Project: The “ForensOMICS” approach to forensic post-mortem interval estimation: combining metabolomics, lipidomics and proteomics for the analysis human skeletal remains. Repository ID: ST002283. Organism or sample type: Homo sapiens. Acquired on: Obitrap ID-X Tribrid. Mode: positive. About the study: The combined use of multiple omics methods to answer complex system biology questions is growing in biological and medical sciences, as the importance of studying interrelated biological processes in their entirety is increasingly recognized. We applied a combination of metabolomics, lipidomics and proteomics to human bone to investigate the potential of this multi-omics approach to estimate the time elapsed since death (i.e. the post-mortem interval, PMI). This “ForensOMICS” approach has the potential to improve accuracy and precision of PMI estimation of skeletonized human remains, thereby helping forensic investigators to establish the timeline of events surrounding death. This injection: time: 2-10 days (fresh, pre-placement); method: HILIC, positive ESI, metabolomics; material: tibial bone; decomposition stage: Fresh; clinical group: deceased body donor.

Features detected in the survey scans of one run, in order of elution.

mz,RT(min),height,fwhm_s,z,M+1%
349.1827,7.30,6.0e4,7,-,-
697.4383,7.30,5.9e4,3,-,-
408.7877,7.30,5.8e4,3,-,-
453.2089,7.30,5.5e4,8,-,-
312.1546,7.30,5.3e4,4,-,-
393.2093,7.30,5.3e4,6,-,-
469.3598,7.30,5.3e4,3,-,-
656.3019,7.30,5.0e4,3,-,-
670.3509,7.30,4.9e4,3,-,-
724.5167,7.30,4.7e4,6,-,-
769.0447,7.30,4.4e4,5,-,-
664.4168,7.30,4.4e4,10,-,-
270.1076,7.31,9.2e4,7,-,-
220.0962,7.33,5.1e4,5,-,-
595.3078,7.34,4.4e4,3,-,-
572.2314,7.35,1.0e5,4,1,27
141.0767,7.37,3.3e5,4,1,8
173.1028,7.37,9.0e4,5,-,-
443.2245,7.38,4.6e4,6,-,-
115.0863,7.39,1.2e5,6,-,-
366.2022,7.39,4.9e4,5,-,-
313.1499,7.39,4.8e4,8,-,-
329.1488,7.40,3.2e5,5,1,20
136.0866,7.43,1.7e5,4,-,-
112.0866,7.43,8.3e4,5,-,-
476.2134,7.43,6.1e4,4,-,-
155.0941,7.43,4.9e4,3,-,-
553.7237,7.44,8.0e4,3,-,-
695.5081,7.44,5.5e4,7,-,-
644.4070,7.44,5.3e4,10,-,-
387.2600,7.46,9.0e4,4,-,-
385.2442,7.46,7.3e4,4,-,-
611.3858,7.46,6.4e4,4,-,-
229.1653,7.46,6.1e4,4,-,-
570.2870,7.46,5.0e4,5,-,-
636.4439,7.46,4.4e4,3,3,72
700.4369,7.46,4.4e4,4,-,-
582.2907,7.48,5.2e4,5,-,-
123.0549,7.50,1.4e5,5,-,-
141.0655,7.51,3.2e5,5,1,7
215.1385,7.53,2.9e5,5,1,10
200.1389,7.53,8.6e4,5,-,-
274.1502,7.55,1.4e5,5,-,-
735.2942,7.57,6.2e4,5,1,37
157.1079,7.60,4.9e4,4,-,-
173.4598,7.62,1.2e5,7,-,-
164.1276,7.63,2.8e5,4,-,-
140.0814,7.63,6.0e4,5,-,-
152.0562,7.64,2.9e5,5,-,-
416.2849,7.64,8.8e4,29,-,-
710.4466,7.64,6.9e4,2,-,-
703.3392,7.64,6.4e4,3,1,30
509.3333,7.64,5.7e4,3,-,-
721.5049,7.64,5.4e4,17,-,-
902.1248,7.64,4.9e4,3,-,-
538.3439,7.64,4.7e4,3,-,-
593.0864,7.64,4.3e4,4,-,-
145.1330,7.65,1.6e5,5,-,-
553.7238,7.65,4.5e4,13,-,-
115.0861,7.66,2.4e5,5,-,-
182.9845,7.66,4.8e4,3,-,-
335.1316,7.69,2.7e5,5,1,13
126.0545,7.69,2.4e5,3,-,-
185.1278,7.69,1.7e5,5,1,9
284.1705,7.69,8.2e4,4,-,-
406.1691,7.71,3.4e5,4,1,17
371.2033,7.71,2.8e5,4,1,20
358.2077,7.71,2.6e5,3,1,17
429.2447,7.71,2.4e5,3,1,21
256.1759,7.71,1.8e5,4,-,-
367.1608,7.71,1.7e5,4,1,21
372.2589,7.71,1.0e5,4,-,-
442.2401,7.71,8.0e4,3,-,-
296.1232,7.71,5.9e4,4,-,-
504.3366,7.71,5.0e4,4,-,-
656.5283,7.71,4.3e4,4,-,-
144.9816,7.72,2.1e5,10,-,-
603.1603,7.72,7.2e4,4,-,-
573.2343,7.72,5.3e4,5,-,-
315.2129,7.72,5.3e4,5,-,-
498.2183,7.72,5.2e4,5,-,-
594.2129,7.72,4.7e4,3,-,-
863.5342,7.72,4.6e4,5,-,-
524.3724,7.72,4.5e4,3,-,-
572.2310,7.75,1.6e5,5,-,-
173.4589,7.75,1.2e5,2,-,-
595.3072,7.75,8.6e4,5,-,-
297.1911,7.76,7.8e4,4,-,-
570.7110,7.76,1.0e5,6,-,-
210.1230,7.76,8.2e4,5,-,-
638.6985,7.76,6.5e4,4,-,-
587.7376,7.76,6.4e4,6,-,-
126.0545,7.77,2.6e5,7,-,-
306.8912,7.77,1.2e5,8,-,-
117.1382,7.77,1.1e5,32,-,-
143.9585,7.77,8.4e4,6,-,-
427.8135,7.77,5.9e4,6,-,-
328.1606,7.77,5.8e4,7,-,-
180.1013,7.77,5.6e4,5,-,-
540.2761,7.77,4.9e4,8,-,-
308.8867,7.77,4.5e4,10,-,-
563.7359,7.77,4.4e4,6,-,-
131.1174,7.81,7.0e4,6,-,-
430.2647,7.82,6.6e4,5,-,-
625.7273,7.83,4.7e4,3,-,-
141.9581,7.85,1.2e5,5,-,-
182.9846,7.85,6.8e4,5,-,-
526.3127,7.85,6.5e4,4,1,53
118.0858,7.86,2.8e5,31,-,-
288.1910,7.86,1.1e5,4,1,18
792.5609,7.86,8.5e4,9,-,-
460.3110,7.86,8.0e4,30,1,19
611.3131,7.86,7.7e4,4,1,24
345.1875,7.86,7.3e4,5,-,-
258.1805,7.86,6.9e4,5,-,-
383.1923,7.86,5.8e4,6,-,-
630.3189,7.86,5.1e4,3,-,-
401.2613,7.86,4.9e4,7,-,-
673.9975,7.86,4.8e4,3,-,-
443.2245,7.86,4.5e4,3,-,-
616.9582,7.86,4.5e4,6,-,-
778.5457,7.86,4.5e4,3,-,-
230.1606,7.87,7.1e4,5,-,-
240.1335,7.88,7.3e4,5,-,-
126.0545,7.89,2.3e5,5,-,-
313.1498,7.90,1.8e5,3,1,17
231.1827,7.90,1.2e5,2,-,-
705.0106,7.90,6.4e4,2,-,-
200.1388,7.90,6.1e4,3,-,-
296.1232,7.90,5.6e4,2,-,-
300.1545,7.90,4.4e4,6,-,-
173.4607,7.91,1.4e5,3,-,-
343.0050,7.91,5.2e4,4,-,-
484.2394,7.91,4.4e4,4,-,-
147.0760,7.93,6.6e4,4,-,-
553.0575,7.94,1.6e5,5,-,-
446.0531,7.95,2.8e5,5,1,9
501.0532,7.95,1.1e5,5,-,-
872.0740,7.95,9.6e4,6,-,-
555.0543,7.95,9.1e4,5,-,-
550.0619,7.95,9.0e4,6,-,-
442.0589,7.95,7.4e4,5,-,-
450.0472,7.95,6.6e4,5,-,-
871.0762,7.95,6.4e4,5,-,-
980.0773,7.95,5.1e4,5,1,83
283.0492,7.95,3.3e5,6,-,-
336.0524,7.95,3.3e5,6,-,-
717.0593,7.95,2.9e5,5,1,9
709.0712,7.95,2.4e5,6,1,16
444.0561,7.95,2.1e5,5,1,12
393.0503,7.95,1.9e5,5,-,-
552.0588,7.95,1.8e5,6,-,-
391.0533,7.95,1.8e5,5,-,-
499.0561,7.95,1.6e5,5,-,-
874.0711,7.95,1.3e5,5,1,74
289.0403,7.95,1.2e5,5,-,-
497.0592,7.95,1.2e5,5,1,13
873.0725,7.95,1.0e5,5,-,-
395.0471,7.95,9.0e4,5,-,-
181.0371,7.95,6.3e4,5,-,-
605.0619,7.95,6.2e4,5,1,42
503.0504,7.95,6.1e4,5,-,-
707.0745,7.95,6.1e4,5,-,-
232.0431,7.95,6.0e4,6,-,-
344.0408,7.95,5.9e4,5,-,-
556.0529,7.95,5.8e4,6,1,34
366.5488,7.95,4.5e4,4,-,-
126.0546,7.96,2.3e5,3,-,-
342.0438,7.96,2.2e5,5,-,-
177.0430,7.96,2.1e5,6,-,-
179.0401,7.96,2.0e5,6,-,-
554.0559,7.96,1.5e5,5,-,-
551.0604,7.96,1.1e5,6,-,-
389.0563,7.96,7.5e4,6,-,-
339.0479,7.96,6.8e4,5,-,-
230.0461,7.96,5.3e4,6,-,-
821.0680,7.96,4.6e4,5,-,-
126.0546,8.01,2.3e5,2,-,-
173.4586,8.01,7.2e4,2,-,-
290.0017,8.01,5.6e4,9,-,-
345.0021,8.01,4.4e4,9,-,-
583.3228,8.01,4.3e4,4,-,-
527.9034,8.02,7.8e4,7,-,-
643.4047,8.02,4.6e4,6,-,-
615.9555,8.03,1.3e5,7,2,39
769.5452,8.03,1.1e5,5,-,-
159.1124,8.03,1.0e5,5,-,-
638.4703,8.03,6.9e4,6,-,-
372.2591,8.03,6.4e4,3,-,-
813.5711,8.03,6.2e4,6,2,94
328.2323,8.03,5.5e4,3,-,-
652.4103,8.03,5.5e4,6,1,27
129.1019,8.03,5.3e4,5,-,-
835.5841,8.03,4.4e4,5,-,-
416.2851,8.03,4.4e4,3,-,-
460.3112,8.03,4.3e4,3,-,-
140.0815,8.04,1.4e5,4,-,-
123.0549,8.04,1.1e5,4,-,-
712.0056,8.05,5.7e4,6,-,-
709.4438,8.05,4.5e4,5,2,84
112.8953,8.07,1.7e5,4,-,-
114.8925,8.07,5.9e4,5,-,-
264.8439,8.08,7.4e4,3,-,-
355.1374,8.08,4.6e4,4,-,-
128.0813,8.09,1.8e5,2,-,-
282.8151,8.10,8.1e4,6,-,-
666.3931,8.10,4.5e4,9,2,55
254.1603,8.11,1.9e5,5,1,14
313.8516,8.11,1.9e5,8,-,-
280.8176,8.11,1.5e5,6,-,-
208.0130,8.11,1.2e5,5,-,-
746.4479,8.11,1.1e5,8,-,-
724.4347,8.11,1.0e5,6,-,-
534.6988,8.11,9.9e4,5,-,-
585.2871,8.11,9.6e4,10,-,-
124.9223,8.11,9.3e4,6,-,-
532.7012,8.11,8.8e4,5,-,-
702.4215,8.11,8.3e4,8,-,-
629.3129,8.11,7.3e4,11,-,-
812.4863,8.11,7.0e4,4,1,49
384.1874,8.11,6.7e4,3,-,-
768.9627,8.11,6.4e4,6,-,-
577.8418,8.11,6.4e4,4,2,36
354.8159,8.11,6.4e4,8,-,-
790.9753,8.11,6.3e4,8,1,45
603.9053,8.11,6.3e4,10,1,26
636.3825,8.11,6.1e4,6,1,58
673.3385,8.11,6.1e4,10,-,-
658.3957,8.11,5.9e4,10,-,-
398.9410,8.11,5.9e4,5,-,-
149.0592,8.11,5.9e4,8,-,-
448.7405,8.11,5.6e4,5,-,-
614.3698,8.11,5.3e4,8,2,111
647.9310,8.11,5.2e4,8,1,37
422.1430,8.11,5.2e4,5,-,-
226.0234,8.11,5.2e4,10,-,-
717.3650,8.11,5.1e4,11,-,-
696.6764,8.11,5.1e4,6,-,-
450.7380,8.11,5.0e4,5,-,-
732.4320,8.11,4.8e4,2,-,-
393.9465,8.11,4.8e4,7,-,-
688.9086,8.11,4.8e4,4,-,-
969.6460,8.11,4.7e4,8,-,-
881.5911,8.11,4.5e4,4,-,-
714.4719,8.11,4.4e4,10,-,-
710.6518,8.12,1.3e5,5,-,-
796.6113,8.12,9.7e4,5,-,-
610.7170,8.12,8.0e4,6,-,-
146.1049,8.12,7.3e4,5,-,-
694.6780,8.12,6.7e4,6,-,-
411.9181,8.12,4.5e4,4,-,-
208.8834,8.13,1.7e5,5,-,-
460.7675,8.13,1.6e5,5,-,-
712.6503,8.13,1.2e5,4,-,-
878.5737,8.13,8.5e4,4,-,-
374.8083,8.13,7.1e4,6,-,-
661.8029,8.13,7.0e4,4,-,-
962.5344,8.13,7.0e4,4,1,38
612.7153,8.13,4.6e4,6,-,-
526.7558,8.14,2.0e5,6,-,-
409.9201,8.14,1.8e5,5,-,-
453.2091,8.14,1.7e5,11,-,-
178.0857,8.14,1.7e5,5,-,-
173.4591,8.14,1.6e5,3,-,-
626.6908,8.14,1.6e5,5,-,-
497.2350,8.14,1.5e5,12,1,22
794.6129,8.14,1.4e5,5,-,-
628.6889,8.14,1.1e5,5,-,-
880.5719,8.14,1.0e5,4,-,-
680.4084,8.14,9.6e4,6,2,58
541.2609,8.14,9.3e4,11,-,-
321.1302,8.14,9.2e4,11,-,-
121.0837,8.14,8.4e4,8,-,-
778.6389,8.14,7.4e4,5,-,-
713.9707,8.14,7.3e4,6,1,35
746.9499,8.14,7.2e4,6,2,53
131.1175,8.14,7.1e4,5,-,-
702.9234,8.14,7.0e4,7,2,70
233.0779,8.14,6.9e4,8,-,-
790.4739,8.14,6.8e4,6,-,-
658.8975,8.14,6.6e4,7,2,42
581.8921,8.14,6.5e4,5,-,-
546.7267,8.14,6.5e4,5,-,-
481.7742,8.14,6.4e4,6,-,-
277.1040,8.14,6.3e4,9,-,-
710.4192,8.14,6.1e4,4,2,77
812.9881,8.14,5.6e4,7,-,-
780.6376,8.14,5.5e4,5,-,-
752.3847,8.14,5.3e4,4,-,-
622.3668,8.14,5.1e4,6,-,-
730.3725,8.14,4.9e4,5,-,-
649.6960,8.14,4.8e4,5,-,-
262.1865,8.14,4.8e4,4,-,-
132.1044,8.14,4.4e4,7,-,-
946.5619,8.14,4.4e4,6,-,-
864.5981,8.14,4.4e4,5,-,-
636.8845,8.14,4.3e4,8,-,-
745.7636,8.14,4.3e4,4,-,-
409.1830,8.15,1.4e5,12,1,23
442.7953,8.15,1.2e5,7,-,-
397.8133,8.15,7.7e4,8,-,-
528.7543,8.15,7.3e4,7,-,-
190.9114,8.15,6.6e4,9,-,-
358.8340,8.15,6.5e4,8,-,-
768.4609,8.15,6.0e4,8,1,60
691.9577,8.15,5.3e4,11,-,-
862.5995,8.15,5.2e4,5,-,-
276.8706,8.15,5.0e4,9,-,-
268.1051,8.15,4.5e4,5,-,-
724.9367,8.15,4.4e4,8,2,88
182.9846,8.16,1.2e5,15,-,-
365.1570,8.16,1.1e5,12,1,23
444.7937,8.16,5.7e4,6,-,-
281.0081,8.17,9.2e4,5,-,-
141.9582,8.18,2.1e5,12,-,-
188.0701,8.19,3.0e5,6,1,15
274.8725,8.19,2.2e5,9,-,-
205.0966,8.19,1.9e5,6,1,15
510.7821,8.19,4.4e4,8,-,-
559.8787,8.19,4.3e4,9,-,-
242.1492,8.20,2.4e5,5,1,12
280.1050,8.20,2.0e5,3,1,13
669.9445,8.20,7.5e4,11,-,-
258.8987,8.20,6.1e4,4,-,-
401.7903,8.20,5.5e4,5,-,-
426.8212,8.20,5.3e4,4,-,-
139.9875,8.21,1.2e5,8,-,-
270.8544,8.21,4.8e4,9,-,-
625.9185,8.21,4.7e4,11,-,-
216.1701,8.21,4.6e4,3,-,-
494.8100,8.21,4.4e4,5,-,-
104.1067,8.22,9.7e4,3,-,-
159.9687,8.22,5.8e4,13,-,-
118.0859,8.23,3.1e5,10,-,-
172.1440,8.23,1.9e5,4,-,-
623.9530,8.23,1.1e5,2,-,-
414.1980,8.23,8.8e4,5,-,-
557.9134,8.23,5.8e4,7,-,-
523.3344,8.23,5.5e4,3,-,-
599.3786,8.23,5.3e4,2,-,-
534.0509,8.23,4.4e4,5,3,51
297.1316,8.23,4.3e4,3,-,-
126.0546,8.26,2.6e5,20,-,-
186.1120,8.26,1.9e5,5,1,10
203.1385,8.27,2.1e5,4,1,11
481.2397,8.27,1.1e5,6,1,28
410.2030,8.27,8.7e4,5,-,-
304.2991,8.27,5.5e4,19,-,-
313.1975,8.27,8.2e4,5,-,-
172.0963,8.27,5.2e4,5,-,-
186.1231,8.31,2.3e5,5,-,-
286.1753,8.32,1.6e5,5,1,17
114.0909,8.32,9.1e4,4,-,-
301.1974,8.32,5.7e4,6,-,-
131.1175,8.33,1.3e5,4,-,-
141.0766,8.33,5.1e4,5,-,-
242.1604,8.34,1.2e5,4,-,-
216.1336,8.34,1.2e5,3,-,-
329.1446,8.34,5.5e4,6,-,-
775.4833,8.34,4.7e4,11,-,-
106.0859,8.36,6.0e4,3,-,-
141.9829,8.36,5.1e4,21,-,-
202.1544,8.36,4.9e4,3,-,-
254.1601,8.36,4.4e4,4,-,-
140.0675,8.39,1.5e5,2,-,-
118.0992,8.39,5.4e4,5,-,-
216.1449,8.40,5.1e4,11,-,-
441.2088,8.42,2.6e5,4,1,23
143.9585,8.42,6.9e4,7,-,-
857.5978,8.42,6.5e4,7,-,-
624.4547,8.42,6.4e4,3,-,-
709.4444,8.42,5.8e4,4,-,-
303.8828,8.42,5.0e4,19,-,-
119.0827,8.43,2.0e5,3,-,-
463.1903,8.43,1.1e5,3,-,-
117.7233,8.43,7.9e4,4,-,-
731.4567,8.43,7.8e4,4,2,61
271.1757,8.43,7.3e4,5,-,-
493.6495,8.43,7.0e4,4,-,-
416.2850,8.43,6.8e4,18,-,-
497.2349,8.43,6.3e4,4,-,-
665.9197,8.43,6.2e4,3,-,-
306.8921,8.43,6.0e4,7,-,-
486.2667,8.43,5.0e4,3,-,-
799.5554,8.43,4.7e4,5,-,-
646.4676,8.43,4.7e4,6,-,-
184.9850,8.44,1.8e5,7,-,-
176.1388,8.44,1.7e5,4,-,-
173.4599,8.44,1.3e5,3,-,-
704.5095,8.44,1.1e5,4,-,-
186.9805,8.44,1.1e5,3,-,-
140.9953,8.44,9.4e4,4,-,-
753.9702,8.44,7.0e4,4,2,53
308.8873,8.44,6.7e4,3,-,-
226.1544,8.44,6.5e4,3,-,-
293.1576,8.44,5.7e4,3,-,-
577.7434,8.44,5.3e4,6,-,-
820.0110,8.44,5.2e4,4,-,-
508.6592,8.44,4.8e4,6,-,-
135.0548,8.44,4.8e4,4,-,-
